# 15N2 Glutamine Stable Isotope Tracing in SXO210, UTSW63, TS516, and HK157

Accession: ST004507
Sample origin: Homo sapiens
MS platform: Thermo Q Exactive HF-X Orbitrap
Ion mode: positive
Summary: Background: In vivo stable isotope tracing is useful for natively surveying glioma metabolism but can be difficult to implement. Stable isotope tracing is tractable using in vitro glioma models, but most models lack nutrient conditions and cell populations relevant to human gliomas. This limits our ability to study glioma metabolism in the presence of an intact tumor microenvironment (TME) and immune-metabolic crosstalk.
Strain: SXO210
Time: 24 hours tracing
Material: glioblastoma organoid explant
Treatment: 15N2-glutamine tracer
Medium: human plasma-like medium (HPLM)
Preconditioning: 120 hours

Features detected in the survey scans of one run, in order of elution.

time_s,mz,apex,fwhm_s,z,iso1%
687,502.371,1.6e5,5,1,24
687,458.346,1.5e5,5,1,30
687,304.298,1.4e5,4,-,-
687,546.397,1.3e5,6,1,34
687,388.225,1.2e5,7,1,31
687,414.319,1.2e5,6,1,20
687,590.424,7.1e4,7,-,-
687,96.922,6.0e4,8,-,-
687,332.329,5.4e4,8,-,-
687,349.016,4.4e4,7,-,-
687,634.449,4.1e4,8,-,-
687,397.292,3.8e4,8,-,-
687,111.039,3.6e4,16,-,-
687,137.045,3.6e4,16,-,-
687,441.318,3.4e4,9,-,-
687,148.060,3.2e4,11,-,-
688,118.083,4.1e4,15,-,-
688,266.172,3.6e4,26,-,-
690,127.050,3.2e4,9,-,-
693,149.023,5.2e5,14,-,-
694,118.122,1.1e6,18,-,-
694,171.112,8.0e5,38,-,-
694,212.037,5.3e4,19,-,-
695,212.099,1.1e5,11,-,-
695,87.091,9.2e4,20,-,-
699,113.090,6.2e4,19,-,-
699,74.060,5.3e4,8,-,-
699,333.167,5.0e4,11,-,-
699,212.089,4.8e4,7,-,-
699,465.143,4.6e4,7,-,-
699,370.120,3.9e4,29,-,-
701,74.071,3.3e4,16,-,-
705,122.056,6.6e4,11,-,-
705,212.037,3.8e4,11,-,-
706,132.076,3.4e5,4,-,-
706,195.122,3.4e4,25,-,-
708,212.100,1.1e5,25,-,-
709,124.087,3.0e5,13,-,-
709,122.083,1.4e5,6,-,-
709,212.100,8.6e4,20,-,-
713,118.089,4.2e4,21,-,-
714,74.096,8.5e5,12,-,-
714,90.091,7.2e5,14,-,-
714,132.076,5.5e5,5,-,-
714,149.023,4.0e5,18,-,-
714,186.033,2.5e5,78,-,-
714,212.089,7.8e4,16,-,-
717,212.152,3.9e4,33,-,-
720,118.089,3.4e4,8,-,-
726,74.096,1.0e6,6,-,-
727,106.086,1.1e6,22,-,-
729,225.208,6.8e4,20,-,-
730,104.107,2.3e5,8,-,-
730,162.112,9.9e4,7,-,-
730,80.948,8.4e4,5,-,-
730,204.122,7.6e4,8,-,-
730,96.922,7.2e4,6,-,-
730,349.016,5.4e4,5,-,-
730,148.060,4.7e4,14,-,-
730,102.034,4.0e4,15,-,-
732,106.086,9.6e5,5,-,-
732,171.112,8.0e5,14,-,-
732,149.023,5.0e5,12,-,-
733,246.180,1.4e5,13,-,-
733,165.113,4.1e4,6,-,-
733,318.299,3.2e4,21,-,-
733,155.154,3.1e4,10,-,-
734,122.079,1.2e5,10,-,-
735,212.088,7.6e4,10,-,-
736,171.112,9.8e5,5,-,-
736,132.076,8.1e5,5,-,-
736,124.087,4.1e5,6,-,-
736,150.116,4.2e4,12,-,-
736,85.076,3.5e4,13,-,-
736,388.252,3.2e4,14,-,-
737,212.099,1.3e5,20,-,-
737,195.122,5.4e4,17,-,-
737,162.906,3.7e4,25,-,-
739,125.107,9.4e4,11,-,-
739,225.207,8.5e4,5,-,-
739,118.110,5.6e4,20,-,-
740,313.174,4.6e4,9,-,-
740,212.111,3.1e4,13,-,-
740,634.449,3.1e4,16,-,-
741,84.081,3.7e5,15,-,-
741,200.862,4.6e4,15,-,-
742,147.112,9.8e5,20,-,-
742,130.086,4.4e5,26,-,-
743,122.092,4.2e4,11,-,-
743,150.116,3.7e4,16,-,-
743,420.317,3.3e4,19,-,-
746,430.090,6.4e4,9,-,-
748,76.076,7.3e4,16,-,-
748,263.204,4.1e4,9,-,-
749,144.982,4.2e5,5,-,-
749,432.278,4.9e4,12,-,-
749,123.078,4.5e4,7,-,-
749,148.116,4.2e4,5,-,-
749,141.065,3.9e4,37,-,-
750,122.078,2.1e5,8,-,-
751,74.060,3.2e5,17,-,-
751,79.990,2.5e5,15,-,-
751,105.042,1.9e5,10,-,-
751,212.088,1.6e5,13,-,-
751,166.097,1.1e5,12,-,-
751,403.181,7.4e4,30,-,-
751,194.084,7.1e4,13,-,-
751,140.002,4.3e4,6,-,-
751,158.921,4.0e4,30,-,-
751,159.076,3.8e4,20,-,-
753,90.091,1.2e6,31,-,-
753,124.087,5.6e5,19,-,-
753,156.076,4.7e5,16,-,-
753,125.071,4.2e5,23,1,4
753,167.033,1.3e5,15,-,-
753,102.055,1.1e5,15,-,-
753,212.151,9.3e4,7,-,-
753,354.284,7.3e4,8,-,-
753,92.070,7.1e4,16,-,-
753,194.153,6.3e4,12,-,-
753,122.086,5.9e4,8,-,-
753,242.174,4.3e4,8,-,-
753,244.932,4.1e4,14,-,-
753,138.066,3.9e4,19,-,-
753,97.065,3.8e4,21,-,-
753,157.097,3.6e4,13,-,-
753,184.919,3.6e4,8,-,-
753,397.293,3.5e4,7,-,-
753,212.076,3.4e4,19,-,-
753,131.117,3.4e4,20,-,-
753,73.028,3.2e4,14,-,-
753,400.886,3.2e4,41,-,-
754,186.034,1.2e6,8,-,-
754,212.100,2.3e5,26,-,-
754,110.071,1.7e5,20,-,-
754,122.056,1.2e5,13,-,-
754,165.050,9.0e4,12,-,-
754,257.149,7.0e4,10,-,-
754,189.015,7.0e4,7,-,-
754,164.128,6.8e4,9,-,-
754,133.097,5.5e4,16,-,-
754,334.960,5.4e4,8,-,-
754,122.071,4.7e4,15,-,-
754,190.071,4.2e4,16,-,-
754,167.081,4.1e4,14,-,-
754,179.063,3.9e4,8,-,-
754,138.055,3.8e4,9,-,-
754,194.997,3.7e4,24,-,-
754,308.185,3.5e4,15,-,-
755,214.098,8.2e4,10,-,-
755,195.122,7.3e4,10,-,-
755,117.066,5.0e4,8,-,-
755,356.068,5.0e4,9,-,-
755,142.086,4.9e4,6,-,-
755,300.200,4.8e4,14,-,-
755,251.053,4.1e4,21,-,-
755,246.996,3.7e4,12,-,-
755,153.063,3.7e4,9,-,-
755,209.153,3.6e4,10,-,-
755,211.169,3.4e4,22,-,-
755,226.143,3.3e4,24,-,-
756,149.023,1.1e6,57,-,-
756,212.099,2.1e5,22,-,-
756,212.152,1.1e5,23,-,-
756,175.113,5.6e4,8,-,-
757,104.992,7.3e4,16,-,-
757,448.118,5.1e4,15,-,-
757,344.226,3.7e4,33,-,-
757,192.014,3.7e4,10,-,-
757,176.091,3.6e4,14,-,-
758,70.065,6.8e4,7,-,-
759,212.089,2.0e5,15,-,-
759,136.086,1.2e5,15,-,-
759,150.109,5.9e4,13,-,-
759,112.050,5.8e4,35,-,-
759,241.153,5.5e4,15,-,-
759,95.077,5.2e4,33,-,-
759,249.122,5.1e4,31,-,-
759,91.094,3.8e4,8,-,-
759,212.119,3.2e4,29,-,-
761,114.066,9.8e5,5,-,-
761,104.107,4.2e5,5,-,-
761,116.070,3.2e5,21,-,-
761,162.112,2.9e5,6,-,-
761,84.044,1.7e5,22,-,-
761,130.049,1.2e5,5,-,-
761,137.045,1.0e5,9,-,-
763,232.979,4.6e4,16,-,-
764,176.122,4.6e5,23,-,-
764,130.097,1.0e5,15,-,-
764,175.162,8.2e4,24,-,-
764,151.096,5.3e4,8,-,-
764,185.050,4.3e4,23,-,-
765,132.076,4.2e5,6,-,-
765,176.115,8.5e4,23,-,-
765,130.159,7.2e4,14,-,-
765,347.334,4.5e4,23,-,-
765,150.146,4.4e4,33,-,-
765,238.128,3.7e4,13,-,-
768,132.101,3.3e5,22,-,-
768,388.225,2.0e5,8,-,-
768,225.208,1.6e5,28,-,-
768,175.123,1.6e5,21,-,-
768,86.096,1.5e5,9,-,-
768,246.205,1.2e5,6,-,-
768,228.089,8.0e4,6,-,-
768,150.116,6.9e4,9,-,-
768,129.102,6.6e4,17,-,-
768,400.242,5.4e4,22,-,-
768,239.138,5.3e4,15,-,-
768,252.170,4.4e4,6,-,-
768,156.990,4.1e4,28,-,-
768,152.070,3.8e4,8,-,-
768,300.200,3.6e4,7,-,-
768,202.107,3.6e4,8,-,-
768,91.094,3.3e4,10,-,-
768,375.007,3.2e4,13,-,-
769,158.092,7.8e4,33,-,-
769,356.068,3.3e4,14,-,-
771,157.133,4.3e4,13,-,-
771,466.138,3.2e4,15,-,-
772,114.091,6.4e5,35,-,-
772,226.971,1.3e5,47,-,-
772,175.122,1.3e5,17,-,-
772,175.114,7.8e4,10,-,-
772,338.882,6.8e4,10,-,-
772,175.090,5.4e4,13,-,-
772,98.071,5.3e4,9,-,-
772,206.066,4.4e4,28,-,-
772,175.126,3.9e4,19,-,-
772,134.081,3.2e4,20,-,-
772,290.231,3.1e4,12,-,-
773,118.083,7.6e4,12,-,-
773,398.849,4.2e4,31,-,-
773,182.031,3.4e4,14,-,-
773,139.111,3.3e4,28,-,-
775,465.142,1.2e5,14,-,-
775,454.813,5.4e4,22,-,-
775,180.904,4.8e4,30,-,-
775,222.083,4.3e4,15,-,-
775,318.299,3.4e4,12,-,-
775,223.080,3.3e4,9,-,-
776,88.021,9.0e4,12,-,-
776,372.103,4.8e4,7,-,-
777,212.090,1.8e5,20,1,25
777,98.060,5.0e4,23,-,-
777,212.119,4.9e4,17,-,-
777,212.069,4.7e4,43,-,-
777,503.376,4.1e4,20,-,-
778,212.100,2.5e5,17,-,-
778,212.037,1.0e5,25,-,-
778,340.949,5.2e4,42,-,-
778,304.065,5.2e4,8,-,-
778,179.063,4.9e4,39,-,-
779,322.076,5.5e5,10,1,12
779,79.990,3.7e5,7,-,-
779,344.057,3.3e5,8,1,12
779,212.089,1.8e5,36,1,24
779,169.133,1.2e5,22,-,-
779,212.036,1.2e5,6,-,-
779,72.044,9.7e4,8,-,-
779,92.070,9.0e4,25,-,-
779,366.039,7.9e4,8,-,-
779,239.148,7.8e4,8,-,-
779,190.049,7.0e4,7,-,-
779,200.127,6.3e4,71,-,-
779,110.060,6.2e4,28,-,-
779,332.047,5.8e4,23,-,-
779,166.086,5.1e4,19,-,-
779,212.077,4.9e4,32,-,-
779,325.051,4.8e4,12,-,-
779,344.226,4.8e4,44,-,-
779,142.086,4.7e4,28,-,-
779,276.070,4.4e4,6,-,-
779,211.169,4.3e4,7,-,-
779,209.012,4.2e4,23,-,-
779,72.081,3.6e4,9,-,-
779,150.078,3.6e4,28,-,-
779,296.925,3.3e4,15,-,-
780,360.031,1.1e5,12,-,-
780,300.468,4.2e4,30,-,-
782,123.078,3.7e4,31,-,-
782,294.205,3.4e4,19,-,-
782,127.086,3.2e4,23,-,-
783,132.076,2.8e5,6,-,-
783,94.065,3.4e4,10,-,-
784,384.220,3.7e4,32,-,-
785,238.128,3.4e4,9,-,-
786,122.078,2.7e5,13,-,-
786,150.109,4.5e4,7,-,-
786,433.329,3.8e4,27,-,-
786,192.014,3.6e4,9,-,-
787,171.112,9.0e5,9,-,-
787,246.206,6.3e4,9,-,-
787,322.909,6.2e4,53,-,-
787,220.925,3.4e4,48,-,-
789,195.122,5.6e4,19,-,-
789,113.107,5.4e4,9,-,-
789,145.985,4.3e4,17,-,-
789,244.932,4.2e4,9,-,-
790,122.055,1.1e5,17,-,-
790,186.148,4.9e4,27,-,-
790,356.068,3.6e4,30,-,-
790,249.122,3.2e4,19,-,-
790,453.878,3.2e4,22,-,-
791,353.025,9.0e4,13,-,-
791,242.174,6.6e4,21,-,-
791,151.096,5.2e4,38,-,-
791,170.117,4.9e4,13,-,-
791,382.875,4.8e4,20,-,-
791,122.090,3.9e4,27,-,-
791,376.935,3.6e4,10,-,-
791,134.071,3.4e4,30,-,-
791,391.283,3.2e4,13,-,-
792,210.997,2.2e5,49,-,-
792,78.955,2.1e5,19,-,-
792,104.107,1.6e5,6,-,-
792,225.205,1.4e5,16,-,-
792,100.112,1.1e5,9,-,-
792,421.171,1.0e5,38,-,-
792,240.094,5.5e4,31,-,-
792,296.101,5.2e4,20,-,-
792,297.098,5.0e4,19,-,-
792,115.094,4.0e4,13,-,-
792,314.146,3.7e4,12,-,-
792,264.927,3.7e4,36,-,-
792,432.279,3.6e4,21,-,-
792,80.948,3.3e4,13,-,-
792,194.081,3.3e4,13,-,-
793,403.178,1.3e5,119,-,-
793,170.096,6.5e4,28,-,-
793,217.081,5.6e4,13,-,-
793,213.093,5.2e4,18,-,-
793,400.886,4.5e4,8,-,-
793,161.050,3.2e4,15,-,-
794,124.087,4.4e5,32,-,-
794,94.929,1.1e5,75,-,-
794,172.115,8.6e4,13,-,-
794,313.174,7.4e4,39,-,-
794,118.110,6.3e4,14,-,-
794,236.072,5.1e4,32,-,-
794,225.060,4.9e4,16,-,-
794,202.143,3.6e4,22,-,-
795,230.139,1.7e5,16,-,-
795,414.319,1.3e5,27,-,-
795,231.022,1.2e5,58,-,-
795,110.071,1.2e5,31,-,-
795,166.097,9.9e4,43,-,-
795,279.092,9.8e4,60,-,-
795,262.110,7.1e4,20,-,-
795,168.068,5.4e4,8,-,-
795,178.035,3.8e4,41,-,-
795,248.169,3.4e4,16,-,-
795,154.005,3.2e4,27,-,-
797,212.097,3.5e5,8,-,-
797,160.901,1.8e5,93,-,-
797,239.027,5.6e4,17,-,-
797,371.117,4.6e4,57,-,-
797,216.011,3.8e4,15,-,-
798,101.059,5.3e4,22,-,-
798,418.891,3.6e4,22,-,-
798,93.070,3.4e4,16,-,-
799,461.899,3.5e4,27,-,-
800,158.081,5.1e4,58,-,-
800,403.183,4.7e4,5,-,-
800,318.299,3.3e4,18,-,-
801,144.927,3.6e5,137,-,-
801,290.267,1.2e5,44,-,-
801,109.101,9.8e4,29,-,-
801,164.091,8.8e4,25,-,-
801,123.079,5.7e4,28,-,-
801,236.148,5.7e4,14,-,-
801,226.143,4.9e4,30,-,-
801,195.087,4.1e4,9,-,-
801,139.111,3.9e4,20,-,-
801,503.375,3.3e4,25,-,-
802,114.066,1.0e6,5,-,-
802,132.076,7.3e5,5,-,-
802,127.050,3.2e5,5,-,-
802,126.102,3.0e5,72,-,-
802,162.112,1.3e5,5,-,-
802,212.037,1.0e5,16,-,-
802,212.086,7.9e4,6,-,-
802,155.081,7.3e4,6,-,-
802,266.172,7.0e4,17,-,-
802,274.993,5.2e4,34,-,-
802,212.069,4.7e4,32,-,-
802,300.469,4.4e4,82,-,-
804,383.216,1.5e5,85,-,-
804,328.159,1.2e5,16,-,-
804,142.948,7.8e4,8,-,-
804,189.073,7.6e4,9,-,-
804,130.159,7.4e4,8,-,-
805,213.159,8.3e4,46,-,-
805,372.103,5.5e4,15,-,-
805,242.945,5.0e4,20,-,-
805,94.065,4.7e4,45,-,-
805,376.935,3.6e4,17,-,-
805,572.825,3.5e4,13,-,-
806,146.980,4.9e5,89,-,-
